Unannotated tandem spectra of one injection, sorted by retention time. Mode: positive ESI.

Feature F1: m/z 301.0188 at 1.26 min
peak_mz	Height
107.068	11
108.073	24
168.062	4
169.067	5
170.073	4
185.087	46
186.094	100
187.095	7
204.039	15
206.033	5
212.925	9
219.048	11
221.063	80
222.065	6
223.058	16
230.934	15
248.944	18
263.906	11
266.955	5

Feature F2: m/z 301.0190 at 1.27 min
peak_mz	Height
107.066	8
108.073	20
169.066	6
185.087	32
186.095	100
187.094	8
194.913	5
202.112	4
204.037	14
212.925	9
219.047	9
221.063	44
223.060	18
230.934	7
248.946	13
261.914	4
263.909	7
266.955	9

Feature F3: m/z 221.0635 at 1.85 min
peak_mz	Height
107.066	23
108.074	65
159.086	5
169.068	8
170.077	5
176.983	5
185.087	68
186.095	100
187.097	6
221.062	20

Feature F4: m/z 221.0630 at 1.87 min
peak_mz	Height
107.066	32
108.074	91
109.076	5
159.083	8
169.068	6
170.076	6
185.087	100
186.094	97
187.097	7
221.062	21

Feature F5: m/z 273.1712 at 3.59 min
peak_mz	Height
84.965	8
148.094	5
158.933	5
198.938	12
216.947	36
234.955	100
252.965	20
273.171	32

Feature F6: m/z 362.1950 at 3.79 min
peak_mz	Height
262.924	31
292.911	32
300.897	25
310.916	38
318.915	23
320.899	36
336.918	26
337.208	26
338.912	40
359.180	25
359.685	42
362.194	100

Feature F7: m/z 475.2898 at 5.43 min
peak_mz	Height
228.024	6
270.036	7
322.892	5
429.282	10
430.294	6
475.289	100

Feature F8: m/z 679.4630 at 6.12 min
peak_mz	Height
500.791	3
679.462	100

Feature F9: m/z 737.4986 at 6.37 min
peak_mz	Height
737.374	3
737.503	100

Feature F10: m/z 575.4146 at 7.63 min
peak_mz	Height
573.362	5
575.416	100

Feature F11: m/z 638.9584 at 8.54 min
peak_mz	Height
117.097	100
637.425	79

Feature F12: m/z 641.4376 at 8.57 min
peak_mz	Height
117.096	9
528.803	4
641.440	100

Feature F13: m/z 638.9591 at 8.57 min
peak_mz	Height
117.095	100
175.138	79

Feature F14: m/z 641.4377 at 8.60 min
peak_mz	Height
175.140	5
641.438	100

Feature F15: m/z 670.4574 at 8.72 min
peak_mz	Height
117.096	9
670.458	100

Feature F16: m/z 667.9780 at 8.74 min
peak_mz	Height
117.095	100
175.134	33

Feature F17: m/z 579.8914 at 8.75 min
peak_mz	Height
87.050	100
559.362	23

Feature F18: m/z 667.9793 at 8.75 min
peak_mz	Height
117.099	100
175.136	51
215.151	33

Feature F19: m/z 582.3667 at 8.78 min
peak_mz	Height
87.051	13
559.362	9
582.368	100

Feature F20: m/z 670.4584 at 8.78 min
peak_mz	Height
87.050	4
117.097	8
467.828	4
670.460	100

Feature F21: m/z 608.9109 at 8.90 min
peak_mz	Height
87.049	100
175.134	24
200.122	21
203.129	38
417.250	28
588.382	27

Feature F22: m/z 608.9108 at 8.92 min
peak_mz	Height
87.050	100
117.095	20
203.129	20
417.254	17
542.729	17
588.399	24
588.883	21
589.395	16

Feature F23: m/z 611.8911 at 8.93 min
peak_mz	Height
87.048	16
588.882	6
611.889	100

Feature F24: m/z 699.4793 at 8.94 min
peak_mz	Height
115.081	3
117.096	12
175.138	9
184.075	6
186.128	3
311.294	4
679.478	3
696.225	5
696.468	10
696.710	6
696.962	4
699.477	100

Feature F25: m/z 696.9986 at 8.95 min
peak_mz	Height
99.085	40
117.098	86
157.107	35
175.138	100
186.127	34
233.178	36
313.206	40

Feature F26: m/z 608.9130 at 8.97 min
peak_mz	Height
87.050	100
475.290	13
588.391	21

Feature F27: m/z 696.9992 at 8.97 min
peak_mz	Height
89.066	54
108.091	59
117.096	100
175.139	53
233.179	48

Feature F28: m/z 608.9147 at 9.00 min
peak_mz	Height
87.050	100
117.099	23
588.383	22

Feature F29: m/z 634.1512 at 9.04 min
peak_mz	Height
87.051	16
227.043	6
287.013	7
299.066	6
355.075	6
356.077	11
357.067	11
358.070	23
467.312	7
500.803	7
507.327	6
631.399	9
634.150	100

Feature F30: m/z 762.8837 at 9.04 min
peak_mz	Height
99.086	30
117.096	97
157.127	71
175.136	80
215.150	43
233.176	62
351.230	30
380.252	51
389.253	69
409.268	68
409.770	33
438.294	53
438.794	55
447.296	80
448.298	38
467.314	48
467.815	58
496.331	47
496.830	31
505.335	100
506.342	30
525.350	44
525.852	33
554.376	29
563.373	61
621.427	29
679.464	59
737.503	90

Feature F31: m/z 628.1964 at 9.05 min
peak_mz	Height
149.049	6
167.062	8
207.038	7
223.068	70
224.067	12
225.048	30
227.054	6
267.002	7
281.053	17
282.057	7
283.053	7
285.013	51
286.018	9
297.086	11
299.065	61
300.064	17
301.060	7
355.072	100
356.072	36
357.075	19
359.031	27
360.032	13
371.104	25
372.104	8
373.092	7
429.092	11
626.428	14
626.674	5

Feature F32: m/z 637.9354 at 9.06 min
peak_mz	Height
87.050	66
505.344	13
617.412	22
634.149	12
635.147	100
636.156	49
637.929	23

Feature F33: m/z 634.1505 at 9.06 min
peak_mz	Height
87.050	33
117.098	10
223.072	16
227.052	11
285.010	12
287.009	10
299.067	9
300.069	9
302.067	12
357.068	11
358.076	10
417.255	11
467.310	13
631.402	16
634.153	100

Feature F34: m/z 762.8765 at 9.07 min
peak_mz	Height
108.092	50
115.080	74
117.097	74
157.120	37
175.138	63
186.131	44
233.177	72
273.192	41
313.202	46
351.231	48
380.247	46
389.253	45
409.271	80
438.287	46
438.791	45
447.291	82
467.307	81
496.332	87
496.843	67
505.332	61
525.356	80
525.856	56
563.373	75
583.407	48
621.424	100
679.462	67
737.506	51
760.186	38

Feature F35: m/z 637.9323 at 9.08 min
peak_mz	Height
87.050	97
157.128	11
261.172	13
359.205	13
409.270	21
417.256	11
533.334	14
617.405	31
617.912	25
634.147	12
635.151	100
636.149	45
637.936	31

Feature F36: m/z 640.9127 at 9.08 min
peak_mz	Height
87.050	21
157.126	3
203.133	3
261.169	4
341.194	3
359.210	3
418.251	3
617.405	6
617.913	7
618.408	4
637.681	10
637.922	7
638.182	3
638.429	4
640.913	100

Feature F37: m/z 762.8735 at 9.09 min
peak_mz	Height
87.049	42
108.091	74
117.095	94
157.125	65
175.137	99
186.129	56
215.144	39
233.182	63
273.194	48
313.203	50
380.250	40
389.256	37
409.272	58
438.291	67
438.790	66
447.293	94
467.310	56
467.814	44
496.841	37
505.332	100
525.354	50
554.381	38
554.883	59
563.377	42
612.412	44
621.423	72
679.457	89
737.500	90

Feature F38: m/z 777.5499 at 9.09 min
peak_mz	Height
99.088	62
115.080	55
117.098	97
137.110	98
157.109	64
157.128	97
166.131	46
175.140	82
233.179	64
402.260	76
409.277	100
433.278	62
438.287	93
447.297	53
467.311	59
489.323	76
496.330	59
505.332	47
518.344	47
525.338	45
549.366	77
563.378	61
607.404	60
621.415	48
665.443	58
679.464	79
737.501	52
738.519	47

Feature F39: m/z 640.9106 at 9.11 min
peak_mz	Height
81.037	7
87.050	30
184.896	5
203.134	6
341.198	8
417.245	5
429.283	4
617.411	9
617.914	6
618.408	6
618.917	4
637.416	5
637.681	7
637.929	15
638.425	5
640.911	100

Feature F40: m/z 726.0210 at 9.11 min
peak_mz	Height
117.095	100
175.137	67
195.153	42
233.181	73
291.221	43
354.075	31

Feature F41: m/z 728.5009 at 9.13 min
peak_mz	Height
81.038	4
117.095	8
175.135	10
186.130	5
233.178	7
331.210	3
389.253	5
545.369	3
728.500	100

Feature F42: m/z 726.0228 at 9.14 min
peak_mz	Height
115.081	23
117.097	67
157.127	27
175.139	100
186.129	34
233.179	56
291.215	27
487.326	24

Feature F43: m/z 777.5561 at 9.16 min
peak_mz	Height
87.050	40
99.085	45
115.081	50
117.096	100
157.108	42
175.137	83
179.122	49
186.129	51
199.136	42
215.150	62
389.251	48
402.269	37
431.291	60
438.285	49
438.798	42
447.293	35
460.308	47
467.303	31
505.328	35
518.341	42
547.370	47
549.357	42
607.399	59
621.422	51
665.445	36
679.459	56
723.487	53
737.509	39

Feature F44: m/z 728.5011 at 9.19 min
peak_mz	Height
99.086	5
117.095	16
157.128	6
175.137	18
233.178	8
234.186	5
545.372	5
725.492	5
728.501	100

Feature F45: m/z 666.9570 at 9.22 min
peak_mz	Height
87.050	100
117.096	23
203.129	18
233.178	12
341.199	10
409.269	11
646.432	40
646.932	22
647.430	10

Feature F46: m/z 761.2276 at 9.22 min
peak_mz	Height
117.097	59
175.137	66
186.128	41
233.178	36
313.202	34
371.242	30
380.253	45
389.252	57
409.270	56
409.773	39
438.290	61
438.794	61
447.295	61
467.312	100
467.815	37
496.334	51
496.830	56
505.336	44
525.350	51
525.854	31
554.373	51
554.875	30
563.382	44
583.391	31
621.422	46
679.459	39
737.508	54
758.022	42

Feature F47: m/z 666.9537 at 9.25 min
peak_mz	Height
87.050	100
117.096	32
145.091	12
157.128	17
175.139	22
200.129	11
203.133	26
233.179	12
429.291	12
646.428	26
646.937	19
648.432	11

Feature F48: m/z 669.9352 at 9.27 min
peak_mz	Height
87.049	26
99.084	4
115.079	3
117.097	3
145.091	5
157.107	3
157.128	4
175.135	3
184.898	4
200.126	4
203.131	11
261.174	4
399.236	3
475.294	7
646.421	4
646.926	5
647.437	6
669.933	100

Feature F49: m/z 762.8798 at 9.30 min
peak_mz	Height
99.086	39
108.091	35
115.082	35
117.095	100
157.109	25
157.127	53
175.137	65
215.150	26
233.179	30
291.221	22
380.253	30
389.253	59
409.269	51
409.771	24
438.288	51
447.293	81
467.314	55
467.811	33
496.334	82
496.837	29
505.339	68
525.356	46
525.860	31
554.377	28
563.381	55
621.420	53
679.463	67
737.505	65

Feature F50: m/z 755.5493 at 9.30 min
peak_mz	Height
87.049	40
108.091	31
115.081	43
117.096	100
157.109	24
175.137	69
186.129	50
233.179	55
313.205	28
380.244	18
389.253	26
390.257	18
409.273	34
409.770	20
438.290	39
447.298	35
448.292	17
467.312	17
487.327	19
496.326	35
505.334	36
525.348	20
563.379	29
583.399	28
612.416	22
621.426	30
679.462	30
737.506	31

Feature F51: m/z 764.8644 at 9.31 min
peak_mz	Height
117.095	27
157.110	13
175.137	14
186.129	17
233.178	13
313.204	7
371.247	8
380.248	13
389.253	15
409.273	23
409.773	7
438.293	20
447.296	23
467.312	26
467.809	8
496.331	22
496.834	13
505.335	16
525.354	13
525.853	9
554.371	15
563.378	16
583.398	10
612.416	11
621.422	15
679.463	17
737.504	14
764.864	100

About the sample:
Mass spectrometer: impact
Study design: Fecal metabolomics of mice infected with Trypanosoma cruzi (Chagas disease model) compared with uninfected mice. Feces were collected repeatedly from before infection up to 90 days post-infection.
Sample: method: LC-MS C18 positive ESI, maXis Impact; run type: blank
